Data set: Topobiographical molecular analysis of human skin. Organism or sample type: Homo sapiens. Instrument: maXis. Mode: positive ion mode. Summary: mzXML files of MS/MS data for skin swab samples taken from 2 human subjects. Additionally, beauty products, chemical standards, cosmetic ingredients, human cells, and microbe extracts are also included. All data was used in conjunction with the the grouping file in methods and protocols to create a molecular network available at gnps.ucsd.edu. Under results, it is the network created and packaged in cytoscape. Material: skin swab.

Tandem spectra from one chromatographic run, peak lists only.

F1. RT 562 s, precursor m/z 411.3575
[411.360 Th / 999; 147.117 Th / 103; 409.342 Th / 63; 181.096 Th / 50; 105.069 Th / 45; 343.263 Th / 43; 107.051 Th / 41; 142.080 Th / 41; 197.991 Th / 41; 375.210 Th / 38; 141.112 Th / 36; 211.149 Th / 36; 172.124 Th / 34; 177.090 Th / 34; 130.070 Th / 33; 300.281 Th / 33; 157.099 Th / 22]

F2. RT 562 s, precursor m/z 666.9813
[666.987 Th / 999; 664.510 Th / 809; 665.011 Th / 656; 173.152 Th / 147; 115.111 Th / 114; 655.994 Th / 104; 663.554 Th / 86; 656.495 Th / 82; 117.091 Th / 70; 658.472 Th / 56; 231.194 Th / 52; 657.003 Th / 47; 233.174 Th / 43; 269.719 Th / 42; 356.781 Th / 35]

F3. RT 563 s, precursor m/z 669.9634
[667.490 Th / 999; 666.987 Th / 783; 669.965 Th / 422; 667.991 Th / 274; 173.149 Th / 77; 658.477 Th / 65; 115.113 Th / 59; 309.275 Th / 57; 658.976 Th / 52; 666.513 Th / 44]

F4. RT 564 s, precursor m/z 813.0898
[809.617 Th / 999; 810.117 Th / 854; 810.617 Th / 749; 813.094 Th / 526; 365.134 Th / 421; 811.117 Th / 258; 173.154 Th / 249; 231.192 Th / 148; 115.112 Th / 146; 283.260 Th / 135; 117.091 Th / 115; 284.263 Th / 102; 174.152 Th / 101; 809.683 Th / 91; 233.173 Th / 81; 115.072 Th / 76; 175.131 Th / 63; 347.281 Th / 60; 429.282 Th / 60; 232.199 Th / 58; 366.138 Th / 55; 810.375 Th / 50]

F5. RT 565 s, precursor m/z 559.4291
[559.431 Th / 999; 275.161 Th / 172; 276.165 Th / 132; 316.295 Th / 70; 348.856 Th / 70; 450.273 Th / 65; 173.981 Th / 60; 111.076 Th / 58; 152.073 Th / 58; 161.103 Th / 56; 190.123 Th / 56; 333.161 Th / 56; 462.313 Th / 56; 557.906 Th / 56; 229.149 Th / 53; 377.185 Th / 53; 461.364 Th / 53; 521.456 Th / 53; 97.059 Th / 51; 227.167 Th / 51; 243.941 Th / 51; 141.115 Th / 49]

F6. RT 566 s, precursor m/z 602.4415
[602.447 Th / 999; 317.170 Th / 375; 365.134 Th / 151; 600.430 Th / 130; 318.171 Th / 121; 599.435 Th / 102; 279.194 Th / 88; 411.353 Th / 82; 173.158 Th / 77; 319.189 Th / 75; 321.276 Th / 75; 239.265 Th / 68; 146.104 Th / 65; 189.115 Th / 63; 177.128 Th / 61; 91.052 Th / 56; 190.115 Th / 56; 305.853 Th / 56; 347.201 Th / 56; 123.118 Th / 54; 125.096 Th / 54; 296.193 Th / 54]

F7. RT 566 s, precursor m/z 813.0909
[810.118 Th / 999; 809.612 Th / 837; 810.615 Th / 670; 813.096 Th / 519; 173.152 Th / 316; 811.118 Th / 307; 115.111 Th / 148; 283.262 Th / 116; 365.136 Th / 91; 284.264 Th / 75; 117.091 Th / 71; 116.115 Th / 62; 233.175 Th / 56; 801.595 Th / 56; 231.193 Th / 54; 501.384 Th / 54; 795.553 Th / 52; 619.452 Th / 51; 803.589 Th / 51; 805.086 Th / 51; 185.137 Th / 46; 301.208 Th / 46]

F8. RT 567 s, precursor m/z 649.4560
[337.103 Th / 999; 379.243 Th / 336; 361.233 Th / 274; 647.475 Th / 152; 338.105 Th / 122; 646.493 Th / 92; 297.270 Th / 85; 646.455 Th / 85; 309.277 Th / 83; 362.250 Th / 83; 629.476 Th / 76; 177.094 Th / 67; 153.090 Th / 64; 163.120 Th / 62; 209.114 Th / 62; 395.381 Th / 62; 609.781 Th / 62; 105.066 Th / 60; 181.128 Th / 60; 309.183 Th / 58; 322.249 Th / 58; 100.083 Th / 55]

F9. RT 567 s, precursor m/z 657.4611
[309.277 Th / 999; 401.232 Th / 624; 655.487 Th / 350; 310.283 Th / 325; 459.366 Th / 303; 402.233 Th / 253; 654.538 Th / 215; 173.152 Th / 211; 279.233 Th / 181; 403.239 Th / 181; 149.130 Th / 164; 255.233 Th / 143; 655.533 Th / 139; 125.058 Th / 135; 380.255 Th / 135; 100.087 Th / 122; 185.128 Th / 118; 237.084 Th / 114; 239.228 Th / 110; 361.236 Th / 110; 363.240 Th / 110; 191.130 Th / 105]

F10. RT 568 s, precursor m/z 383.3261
[383.329 Th / 999; 381.110 Th / 57; 217.929 Th / 43; 381.258 Th / 43; 244.845 Th / 38; 373.975 Th / 38; 135.115 Th / 37; 186.006 Th / 37; 365.276 Th / 35; 381.332 Th / 35; 121.101 Th / 33; 168.091 Th / 33; 203.177 Th / 33; 225.146 Th / 33; 108.050 Th / 32; 119.086 Th / 32; 159.116 Th / 32; 208.916 Th / 32; 252.849 Th / 32; 339.165 Th / 32; 289.175 Th / 30; 351.210 Th / 30]

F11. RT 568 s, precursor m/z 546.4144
[546.418 Th / 999; 233.110 Th / 740; 289.212 Th / 336; 199.174 Th / 221; 234.123 Th / 206; 408.298 Th / 206; 251.132 Th / 198; 262.245 Th / 198; 324.896 Th / 198; 370.791 Th / 191; 431.336 Th / 191; 233.150 Th / 183; 233.054 Th / 175; 261.151 Th / 175; 439.238 Th / 175; 109.063 Th / 168; 127.150 Th / 168; 189.085 Th / 168; 337.110 Th / 168; 445.355 Th / 168; 529.358 Th / 168; 543.467 Th / 168]

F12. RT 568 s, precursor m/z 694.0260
[694.030 Th / 999; 691.505 Th / 368; 255.231 Th / 273; 173.153 Th / 216; 692.494 Th / 172; 233.172 Th / 155; 672.529 Th / 152; 685.020 Th / 149; 115.109 Th / 145; 496.439 Th / 115; 309.278 Th / 111; 117.088 Th / 108; 680.503 Th / 108; 691.617 Th / 108; 135.114 Th / 105; 157.104 Th / 105; 661.499 Th / 105; 312.285 Th / 98; 445.304 Th / 98; 175.132 Th / 95; 269.242 Th / 95; 139.070 Th / 91]

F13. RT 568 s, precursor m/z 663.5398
[661.458 Th / 999; 660.492 Th / 933; 141.110 Th / 826; 626.484 Th / 826; 309.279 Th / 812; 661.492 Th / 746; 660.621 Th / 706; 111.047 Th / 666; 661.004 Th / 546; 310.282 Th / 506; 311.287 Th / 506; 193.125 Th / 466; 343.204 Th / 386; 175.131 Th / 373; 227.245 Th / 373; 625.491 Th / 373; 134.109 Th / 346; 142.118 Th / 346; 301.226 Th / 346; 336.764 Th / 346; 391.240 Th / 346; 149.092 Th / 333]

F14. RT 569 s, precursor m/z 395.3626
[395.365 Th / 999; 213.163 Th / 171; 377.323 Th / 171; 82.024 Th / 142; 201.163 Th / 142; 145.101 Th / 134; 287.269 Th / 116; 159.117 Th / 108; 340.206 Th / 108; 361.255 Th / 97; 131.085 Th / 93; 155.178 Th / 93; 187.133 Th / 93; 299.269 Th / 93; 194.080 Th / 89; 290.302 Th / 89; 115.982 Th / 86; 157.099 Th / 86; 187.163 Th / 86; 189.160 Th / 86; 148.120 Th / 82; 179.177 Th / 82]

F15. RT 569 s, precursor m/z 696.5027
[693.529 Th / 999; 696.511 Th / 635; 694.030 Th / 616; 694.532 Th / 386; 173.151 Th / 168; 115.109 Th / 143; 685.015 Th / 98; 255.235 Th / 85; 283.268 Th / 80; 281.244 Th / 77; 327.747 Th / 74; 233.173 Th / 66; 175.129 Th / 65; 269.716 Th / 64; 241.197 Th / 61; 256.229 Th / 61; 309.278 Th / 59; 310.282 Th / 56; 685.505 Th / 56; 117.088 Th / 55; 223.133 Th / 55; 686.014 Th / 52]

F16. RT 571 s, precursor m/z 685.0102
[685.013 Th / 999; 683.489 Th / 828; 365.129 Th / 726; 173.152 Th / 606; 401.229 Th / 461; 429.255 Th / 427; 683.166 Th / 427; 681.491 Th / 419; 682.560 Th / 410; 115.110 Th / 367; 233.178 Th / 350; 269.720 Th / 350; 347.296 Th / 350; 362.231 Th / 350; 681.557 Th / 324; 272.202 Th / 316; 117.088 Th / 299; 682.485 Th / 299; 402.229 Th / 282; 366.138 Th / 256; 109.063 Th / 248; 367.140 Th / 248]

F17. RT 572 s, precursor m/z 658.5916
[309.277 Th / 999; 658.596 Th / 705; 310.281 Th / 354; 655.413 Th / 285; 656.424 Th / 230; 311.292 Th / 189; 459.369 Th / 143; 656.494 Th / 121; 403.247 Th / 102; 283.262 Th / 85; 642.575 Th / 85; 301.208 Th / 71; 404.252 Th / 69; 149.128 Th / 66; 313.276 Th / 66; 346.258 Th / 66; 107.087 Th / 63; 133.091 Th / 63; 199.145 Th / 63; 226.131 Th / 63; 308.222 Th / 63; 327.758 Th / 63]

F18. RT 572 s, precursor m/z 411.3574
[411.362 Th / 999; 409.343 Th / 369; 177.087 Th / 88; 107.040 Th / 79; 375.245 Th / 76; 147.074 Th / 73; 181.096 Th / 73; 247.034 Th / 73; 112.063 Th / 70; 171.147 Th / 70; 133.105 Th / 67; 134.098 Th / 67; 144.083 Th / 67; 409.190 Th / 67; 205.024 Th / 64; 299.262 Th / 64; 314.160 Th / 64; 241.006 Th / 61; 242.933 Th / 61; 252.192 Th / 61; 377.266 Th / 61; 396.358 Th / 61]

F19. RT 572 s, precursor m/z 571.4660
[411.359 Th / 999; 412.365 Th / 196; 413.364 Th / 115; 163.152 Th / 85; 539.497 Th / 79; 229.140 Th / 77; 535.473 Th / 60; 123.120 Th / 53; 369.800 Th / 53; 410.188 Th / 53; 455.999 Th / 53; 556.453 Th / 53; 109.097 Th / 51; 183.205 Th / 51; 185.136 Th / 51; 249.148 Th / 51; 259.240 Th / 51; 569.926 Th / 51; 223.142 Th / 49; 283.253 Th / 49; 331.161 Th / 49; 544.004 Th / 49]

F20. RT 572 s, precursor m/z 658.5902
[309.278 Th / 999; 658.596 Th / 350; 459.369 Th / 280; 310.285 Th / 261; 656.489 Th / 192; 307.273 Th / 108; 655.437 Th / 103; 641.486 Th / 94; 620.470 Th / 92; 141.111 Th / 89; 263.241 Th / 82; 361.235 Th / 78; 641.563 Th / 78; 311.291 Th / 73; 343.234 Th / 71; 403.256 Th / 69; 642.589 Th / 64; 255.165 Th / 62; 297.284 Th / 62; 421.295 Th / 62; 655.417 Th / 62; 655.948 Th / 60]

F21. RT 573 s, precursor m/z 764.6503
[283.262 Th / 999; 764.659 Th / 925; 762.644 Th / 442; 307.263 Th / 328; 284.260 Th / 288; 593.463 Th / 159; 761.043 Th / 159; 545.406 Th / 133; 711.537 Th / 125; 747.602 Th / 125; 546.404 Th / 122; 761.579 Th / 122; 119.086 Th / 107; 251.192 Th / 103; 350.264 Th / 100; 762.256 Th / 100; 762.566 Th / 100; 244.164 Th / 96; 179.140 Th / 92; 365.291 Th / 92; 175.131 Th / 88; 136.083 Th / 85]

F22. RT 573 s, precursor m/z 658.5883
[309.278 Th / 999; 310.279 Th / 354; 361.234 Th / 213; 656.493 Th / 196; 311.282 Th / 134; 641.564 Th / 131; 459.366 Th / 126; 233.174 Th / 112; 403.249 Th / 89; 642.574 Th / 87; 163.148 Th / 72; 227.127 Th / 67; 142.118 Th / 64; 263.221 Th / 64; 329.206 Th / 64; 119.079 Th / 59; 191.007 Th / 59; 182.087 Th / 57; 310.187 Th / 57; 315.289 Th / 57; 345.237 Th / 57; 121.105 Th / 55]

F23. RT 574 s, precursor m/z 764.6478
[283.262 Th / 999; 762.642 Th / 388; 284.264 Th / 311; 307.263 Th / 169; 308.256 Th / 134; 728.604 Th / 131; 285.266 Th / 124; 762.518 Th / 116; 485.281 Th / 113; 507.378 Th / 113; 747.626 Th / 113; 760.548 Th / 109; 95.086 Th / 102; 141.129 Th / 102; 325.315 Th / 102; 762.575 Th / 102; 351.209 Th / 92; 139.117 Th / 88; 305.172 Th / 88; 319.155 Th / 88; 107.966 Th / 85; 465.336 Th / 85]

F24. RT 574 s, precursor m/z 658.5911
[309.278 Th / 999; 658.596 Th / 634; 310.280 Th / 300; 459.363 Th / 247; 231.191 Th / 139; 221.110 Th / 113; 401.244 Th / 95; 656.495 Th / 95; 403.238 Th / 92; 656.457 Th / 92; 317.164 Th / 85; 395.363 Th / 80; 423.334 Th / 72; 621.408 Th / 72; 125.058 Th / 69; 205.126 Th / 69; 641.569 Th / 69; 123.149 Th / 67; 345.241 Th / 67; 361.238 Th / 67; 460.361 Th / 64; 124.121 Th / 62]

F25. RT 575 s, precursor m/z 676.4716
[365.135 Th / 999; 337.103 Th / 659; 283.261 Th / 268; 366.137 Th / 159; 309.280 Th / 119; 177.090 Th / 102; 337.306 Th / 89; 338.106 Th / 89; 307.263 Th / 71; 674.502 Th / 64; 105.031 Th / 60; 281.249 Th / 60; 673.506 Th / 60; 377.199 Th / 52; 391.240 Th / 47; 174.139 Th / 45; 284.264 Th / 45; 233.179 Th / 44; 477.375 Th / 44; 361.230 Th / 42; 363.238 Th / 42; 338.308 Th / 41]

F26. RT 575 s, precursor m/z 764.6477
[764.657 Th / 999; 283.262 Th / 936; 284.266 Th / 274; 762.645 Th / 241; 323.294 Th / 165; 307.262 Th / 147; 309.279 Th / 126; 117.088 Th / 120; 233.178 Th / 105; 445.304 Th / 105; 762.514 Th / 105; 728.618 Th / 102; 281.241 Th / 96; 727.603 Th / 90; 133.084 Th / 84; 271.266 Th / 81; 748.607 Th / 78; 303.220 Th / 75; 429.288 Th / 75; 760.652 Th / 75; 111.116 Th / 72; 209.123 Th / 72]

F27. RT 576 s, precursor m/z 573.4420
[573.446 Th / 999; 261.149 Th / 105; 97.063 Th / 81; 181.128 Th / 78; 537.458 Th / 73; 309.186 Th / 70; 564.873 Th / 70; 107.085 Th / 67; 319.201 Th / 67; 111.076 Th / 64; 211.094 Th / 64; 235.074 Th / 64; 113.054 Th / 61; 151.147 Th / 61; 193.120 Th / 61; 261.113 Th / 61; 337.103 Th / 61; 356.341 Th / 61; 174.062 Th / 58; 294.227 Th / 58; 109.061 Th / 55; 234.154 Th / 55]

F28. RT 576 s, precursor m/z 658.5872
[309.277 Th / 999; 310.280 Th / 248; 655.500 Th / 149; 403.243 Th / 123; 107.085 Th / 112; 283.261 Th / 107; 173.153 Th / 105; 401.223 Th / 97; 364.252 Th / 94; 141.117 Th / 92; 460.372 Th / 92; 311.288 Th / 89; 656.996 Th / 89; 115.093 Th / 84; 459.372 Th / 84; 363.245 Th / 78; 319.184 Th / 73; 394.306 Th / 71; 402.254 Th / 71; 284.213 Th / 68; 109.063 Th / 65; 137.096 Th / 65]

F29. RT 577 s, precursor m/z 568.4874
[151.074 Th / 999; 221.153 Th / 613; 239.162 Th / 424; 181.121 Th / 213; 163.111 Th / 171; 152.080 Th / 152; 203.143 Th / 141; 137.094 Th / 126; 155.105 Th / 110; 222.156 Th / 95; 240.167 Th / 91; 251.123 Th / 91; 95.084 Th / 89; 109.066 Th / 86; 284.269 Th / 84; 283.263 Th / 78; 121.102 Th / 72; 204.156 Th / 59; 551.459 Th / 59; 119.087 Th / 57; 335.190 Th / 57; 107.089 Th / 55]

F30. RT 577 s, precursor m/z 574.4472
[574.450 Th / 999; 261.145 Th / 401; 337.098 Th / 191; 320.884 Th / 173; 167.095 Th / 154; 365.151 Th / 154; 145.096 Th / 148; 164.117 Th / 148; 157.098 Th / 142; 197.113 Th / 142; 393.340 Th / 136; 156.086 Th / 129; 274.922 Th / 129; 518.985 Th / 129; 572.436 Th / 129; 451.362 Th / 123; 247.932 Th / 117; 262.144 Th / 117; 266.168 Th / 117; 371.212 Th / 117; 537.016 Th / 117; 555.459 Th / 80]

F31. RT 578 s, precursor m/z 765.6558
[283.261 Th / 999; 765.662 Th / 418; 762.636 Th / 196; 763.650 Th / 149; 307.262 Th / 144; 141.111 Th / 142; 284.263 Th / 104; 429.290 Th / 97; 545.394 Th / 94; 747.596 Th / 94; 309.202 Th / 82; 761.549 Th / 80; 727.606 Th / 77; 207.173 Th / 75; 763.544 Th / 75; 291.221 Th / 72; 762.601 Th / 70; 121.101 Th / 67; 233.168 Th / 67; 323.289 Th / 67; 365.141 Th / 65; 394.800 Th / 65]

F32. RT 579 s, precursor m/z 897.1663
[897.180 Th / 999; 117.089 Th / 279; 173.152 Th / 270; 894.686 Th / 206; 115.075 Th / 176; 485.343 Th / 176; 233.169 Th / 163; 894.735 Th / 150; 349.264 Th / 120; 217.140 Th / 116; 293.151 Th / 111; 195.098 Th / 107; 293.233 Th / 107; 186.120 Th / 103; 631.454 Th / 103; 209.150 Th / 99; 255.149 Th / 94; 294.289 Th / 94; 297.274 Th / 94; 317.286 Th / 94; 345.200 Th / 94; 375.222 Th / 94]

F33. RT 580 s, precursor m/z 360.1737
[163.075 Th / 999; 105.033 Th / 243; 164.077 Th / 101; 106.036 Th / 43]

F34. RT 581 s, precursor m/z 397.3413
[397.345 Th / 999; 395.367 Th / 235; 159.114 Th / 59; 337.105 Th / 47; 195.118 Th / 43; 395.201 Th / 37; 145.104 Th / 36; 275.269 Th / 35; 175.955 Th / 32; 95.089 Th / 31; 255.211 Th / 31; 377.265 Th / 31; 254.140 Th / 30; 379.243 Th / 30; 129.072 Th / 28; 226.951 Th / 28; 379.319 Th / 28; 219.013 Th / 27; 134.093 Th / 26; 143.011 Th / 26; 143.080 Th / 26; 154.063 Th / 26]

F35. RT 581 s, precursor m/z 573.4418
[573.447 Th / 999; 261.144 Th / 193; 283.261 Th / 174; 571.426 Th / 140; 151.074 Th / 90; 481.017 Th / 90; 115.965 Th / 87; 245.225 Th / 75; 182.127 Th / 72; 223.125 Th / 72; 365.133 Th / 72; 570.491 Th / 72; 105.070 Th / 68; 269.255 Th / 68; 279.242 Th / 68; 337.097 Th / 68; 571.524 Th / 68; 93.070 Th / 65; 195.120 Th / 65; 217.157 Th / 65; 296.304 Th / 65; 324.282 Th / 65]

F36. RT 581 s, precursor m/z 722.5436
[283.261 Th / 999; 720.633 Th / 750; 720.535 Th / 228; 719.618 Th / 224; 173.151 Th / 203; 284.265 Th / 174; 719.536 Th / 174; 381.107 Th / 164; 115.110 Th / 156; 308.269 Th / 128; 269.718 Th / 121; 469.290 Th / 114; 635.527 Th / 114; 145.084 Th / 110; 687.548 Th / 107; 176.151 Th / 103; 122.112 Th / 100; 307.260 Th / 100; 327.294 Th / 100; 336.104 Th / 100; 108.083 Th / 96; 323.205 Th / 96]

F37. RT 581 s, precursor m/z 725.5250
[722.551 Th / 999; 723.050 Th / 703; 725.531 Th / 644; 723.554 Th / 589; 115.110 Th / 211; 283.258 Th / 199; 722.320 Th / 173; 721.629 Th / 158; 337.104 Th / 132; 338.102 Th / 132; 723.198 Th / 126; 117.089 Th / 123; 173.153 Th / 123; 722.973 Th / 120; 231.195 Th / 111; 714.034 Th / 108; 174.158 Th / 97; 381.172 Th / 94; 721.550 Th / 88; 720.166 Th / 85; 722.630 Th / 85; 723.344 Th / 85]

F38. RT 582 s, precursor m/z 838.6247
[838.634 Th / 999; 310.286 Th / 322; 173.150 Th / 310; 836.708 Th / 234; 309.285 Th / 230; 227.198 Th / 226; 835.710 Th / 214; 118.096 Th / 185; 311.291 Th / 181; 117.091 Th / 153; 283.270 Th / 141; 269.246 Th / 129; 834.701 Th / 129; 798.291 Th / 121; 145.120 Th / 117; 163.110 Th / 117; 214.153 Th / 117; 836.131 Th / 117; 728.528 Th / 113; 141.112 Th / 109; 187.127 Th / 105; 291.214 Th / 105]

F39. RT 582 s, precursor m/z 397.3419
[397.345 Th / 999; 395.362 Th / 78; 145.099 Th / 72; 119.085 Th / 62; 199.071 Th / 62; 275.270 Th / 56; 157.099 Th / 50; 337.104 Th / 45; 395.476 Th / 43; 313.163 Th / 41; 315.313 Th / 40; 91.050 Th / 35; 117.066 Th / 35; 143.080 Th / 35; 195.122 Th / 34; 261.260 Th / 34; 299.152 Th / 34; 327.305 Th / 34; 95.089 Th / 32; 144.066 Th / 32; 163.146 Th / 32; 191.144 Th / 32]

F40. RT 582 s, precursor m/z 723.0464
[723.051 Th / 999; 283.262 Th / 832; 720.629 Th / 634; 721.320 Th / 332; 284.265 Th / 193; 117.090 Th / 172; 715.541 Th / 162; 115.112 Th / 150; 174.153 Th / 147; 233.175 Th / 112; 141.115 Th / 104; 365.136 Th / 101; 715.044 Th / 101; 721.490 Th / 99; 719.614 Th / 94; 175.136 Th / 91; 173.152 Th / 89; 307.262 Th / 89; 381.109 Th / 86; 714.038 Th / 86; 231.193 Th / 84; 385.242 Th / 81]

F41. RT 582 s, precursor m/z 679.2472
[365.134 Th / 999; 337.103 Th / 583; 366.134 Th / 285; 283.262 Th / 199; 338.106 Th / 152; 361.238 Th / 138; 362.241 Th / 87; 677.608 Th / 79; 379.244 Th / 73; 676.599 Th / 69; 284.268 Th / 65; 308.258 Th / 64; 159.117 Th / 60; 214.153 Th / 50; 380.246 Th / 49; 121.099 Th / 43]

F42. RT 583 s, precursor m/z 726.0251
[723.051 Th / 999; 723.559 Th / 582; 722.550 Th / 557; 726.031 Th / 412; 724.051 Th / 218; 173.152 Th / 215; 115.111 Th / 153; 117.090 Th / 147; 717.502 Th / 117; 337.104 Th / 108; 722.650 Th / 87; 233.170 Th / 82; 429.273 Th / 80; 714.539 Th / 80; 231.191 Th / 78; 723.469 Th / 78; 445.259 Th / 76; 722.445 Th / 73; 689.535 Th / 71; 602.449 Th / 66; 214.160 Th / 64; 298.753 Th / 62]

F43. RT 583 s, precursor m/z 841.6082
[839.134 Th / 999; 838.630 Th / 617; 839.641 Th / 485; 841.615 Th / 462; 115.110 Th / 214; 173.150 Th / 208; 227.200 Th / 155; 341.261 Th / 139; 233.175 Th / 135; 231.194 Th / 122; 195.145 Th / 119; 279.231 Th / 119; 429.279 Th / 109; 311.294 Th / 105; 115.078 Th / 86; 365.139 Th / 86; 393.328 Th / 86; 821.636 Th / 86; 310.134 Th / 82; 333.317 Th / 82; 343.275 Th / 82; 214.147 Th / 79]

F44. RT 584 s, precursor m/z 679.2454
[365.135 Th / 999; 337.103 Th / 685; 366.138 Th / 222; 283.263 Th / 124; 338.106 Th / 89; 361.233 Th / 86; 379.247 Th / 73; 676.603 Th / 66; 308.263 Th / 55; 367.142 Th / 51; 677.516 Th / 45; 284.264 Th / 43]

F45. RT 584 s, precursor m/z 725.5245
[723.053 Th / 999; 722.552 Th / 790; 725.531 Th / 756; 723.557 Th / 391; 173.153 Th / 121; 115.111 Th / 49; 714.032 Th / 48; 721.624 Th / 44; 233.175 Th / 40; 714.538 Th / 40]

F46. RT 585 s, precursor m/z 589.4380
[283.262 Th / 999; 587.544 Th / 450; 589.442 Th / 414; 284.263 Th / 360; 310.308 Th / 271; 389.324 Th / 239; 571.527 Th / 125; 261.145 Th / 111; 337.100 Th / 111; 390.320 Th / 107; 587.468 Th / 103; 123.118 Th / 96; 551.485 Th / 96; 211.092 Th / 93; 204.162 Th / 89; 256.243 Th / 89; 216.938 Th / 82; 229.137 Th / 82; 351.240 Th / 82; 338.111 Th / 78; 549.374 Th / 78; 171.134 Th / 75]

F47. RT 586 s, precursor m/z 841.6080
[839.137 Th / 999; 839.640 Th / 887; 841.613 Th / 675; 838.633 Th / 607; 173.150 Th / 342; 227.195 Th / 171; 233.177 Th / 171; 231.198 Th / 168; 117.089 Th / 159; 830.616 Th / 153; 175.130 Th / 150; 115.111 Th / 141; 838.462 Th / 127; 385.802 Th / 115; 174.155 Th / 106; 838.550 Th / 97; 837.723 Th / 91; 599.448 Th / 85; 270.218 Th / 82; 838.809 Th / 82; 205.129 Th / 80; 332.103 Th / 77]

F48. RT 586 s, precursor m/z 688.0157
[309.278 Th / 999; 688.023 Th / 476; 685.501 Th / 185; 255.232 Th / 170; 686.503 Th / 170; 283.262 Th / 148; 307.254 Th / 113; 177.116 Th / 111; 305.252 Th / 104; 310.279 Th / 94; 311.285 Th / 94; 679.010 Th / 91; 685.443 Th / 89; 265.253 Th / 86; 269.242 Th / 84; 684.529 Th / 76; 401.226 Th / 74; 184.088 Th / 69; 685.824 Th / 67; 275.087 Th / 64; 279.261 Th / 64; 350.961 Th / 64]

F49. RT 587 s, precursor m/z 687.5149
[309.279 Th / 999; 687.514 Th / 710; 310.279 Th / 315; 685.500 Th / 302; 401.227 Th / 179; 307.264 Th / 174; 402.226 Th / 115; 684.538 Th / 115; 403.232 Th / 110; 377.225 Th / 90; 599.455 Th / 87; 683.494 Th / 85; 684.591 Th / 77; 683.821 Th / 72; 684.021 Th / 72; 345.237 Th / 69; 683.977 Th / 69; 685.028 Th / 69; 685.983 Th / 69; 404.242 Th / 67; 679.010 Th / 67; 265.259 Th / 64]

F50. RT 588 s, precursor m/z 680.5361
[365.134 Th / 999; 337.103 Th / 639; 366.138 Th / 265; 379.245 Th / 169; 361.234 Th / 138; 338.105 Th / 114; 284.266 Th / 77; 297.167 Th / 73; 233.171 Th / 72; 678.463 Th / 71; 283.263 Th / 61; 367.140 Th / 61; 677.602 Th / 61; 115.114 Th / 59; 125.094 Th / 48; 362.237 Th / 45; 173.154 Th / 44; 301.222 Th / 44; 368.142 Th / 42; 401.230 Th / 42]

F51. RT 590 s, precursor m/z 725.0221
[722.552 Th / 999; 725.029 Th / 832; 723.052 Th / 825; 173.152 Th / 105; 115.110 Th / 72; 714.033 Th / 67; 231.194 Th / 60; 722.643 Th / 55; 714.538 Th / 48]

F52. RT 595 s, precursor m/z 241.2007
[241.203 Th / 999; 105.029 Th / 79; 123.114 Th / 74; 174.902 Th / 74; 184.887 Th / 64; 195.120 Th / 61; 222.942 Th / 61; 144.004 Th / 57; 109.098 Th / 49; 228.917 Th / 47; 163.073 Th / 45; 176.890 Th / 45; 197.007 Th / 45; 124.938 Th / 44; 217.093 Th / 44; 179.984 Th / 42; 197.991 Th / 42; 205.120 Th / 42; 235.958 Th / 40; 201.980 Th / 38; 206.930 Th / 38]

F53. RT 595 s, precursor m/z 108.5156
[98.011 Th / 999; 100.013 Th / 833; 92.052 Th / 426; 98.958 Th / 426; 101.012 Th / 370]

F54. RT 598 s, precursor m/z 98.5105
[98.511 Th / 999; 89.505 Th / 296; 90.007 Th / 63; 90.505 Th / 61; 88.509 Th / 44]

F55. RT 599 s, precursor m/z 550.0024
[526.990 Th / 999; 538.499 Th / 633; 115.959 Th / 281; 539.002 Th / 222; 527.494 Th / 208; 539.497 Th / 173; 527.995 Th / 162; 525.992 Th / 152; 529.501 Th / 117; 540.500 Th / 113; 537.504 Th / 108; 537.003 Th / 106; 508.983 Th / 105; 113.959 Th / 101; 530.493 Th / 92; 133.970 Th / 73; 534.043 Th / 70; 151.981 Th / 62; 541.489 Th / 62; 545.957 Th / 60; 537.998 Th / 54; 238.957 Th / 52]

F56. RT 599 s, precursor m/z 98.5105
[90.008 Th / 999; 92.001 Th / 959; 89.940 Th / 920]

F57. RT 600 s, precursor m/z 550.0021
[526.991 Th / 999; 538.500 Th / 679; 527.493 Th / 369; 539.001 Th / 310; 115.958 Th / 232; 133.968 Th / 222; 540.003 Th / 169; 540.492 Th / 164; 537.008 Th / 156; 545.498 Th / 144; 518.493 Th / 139; 525.990 Th / 139; 539.501 Th / 134; 528.492 Th / 127; 529.495 Th / 125; 526.489 Th / 100; 533.990 Th / 98; 470.991 Th / 95; 537.503 Th / 93; 550.000 Th / 93; 113.960 Th / 88; 517.986 Th / 85]
